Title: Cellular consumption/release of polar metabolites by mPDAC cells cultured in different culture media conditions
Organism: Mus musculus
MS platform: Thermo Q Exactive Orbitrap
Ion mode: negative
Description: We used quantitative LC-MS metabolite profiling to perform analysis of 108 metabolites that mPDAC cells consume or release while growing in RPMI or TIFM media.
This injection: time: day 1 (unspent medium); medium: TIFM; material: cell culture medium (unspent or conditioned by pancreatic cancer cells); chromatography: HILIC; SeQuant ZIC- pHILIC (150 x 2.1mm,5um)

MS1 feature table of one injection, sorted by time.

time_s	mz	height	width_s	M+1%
744	306.069	5.9e4	10	-
744	125.025	4.2e4	42	-
744	405.110	2.6e4	15	-
744	256.238	2.3e4	36	-
745	164.985	3.1e4	69	-
745	709.129	2.8e4	13	-
745	382.900	2.3e4	13	-
745	314.603	2.3e4	17	-
746	315.105	1.4e5	13	-
746	633.134	1.2e5	16	25
746	353.152	9.0e4	13	-
746	653.200	3.7e4	13	-
746	320.898	2.6e4	28	-
746	264.954	2.5e4	10	-
746	288.013	2.4e4	13	-
746	299.112	2.2e4	11	-
746	731.110	2.1e4	13	-
748	631.219	2.6e5	13	-
748	655.116	5.9e4	13	31
748	243.049	3.9e4	12	-
748	630.215	3.4e4	15	-
748	478.888	3.2e4	15	-
748	255.094	3.2e4	13	-
749	189.042	4.0e4	24	-
749	677.098	3.5e4	16	-
749	105.039	2.5e4	17	-
749	306.571	2.2e4	8	-
749	152.048	2.1e4	12	-
750	285.124	6.7e4	13	-
750	633.215	2.6e4	11	-
750	184.038	2.6e4	15	-
750	182.962	2.1e4	6	-
751	96.978	2.6e5	62	-
751	88.989	2.3e5	12	-
751	76.971	2.2e5	10	-
751	227.080	2.0e5	11	-
751	235.956	1.5e5	32	-
751	264.962	6.2e4	10	-
751	158.011	5.7e4	38	-
751	456.087	2.7e4	7	-
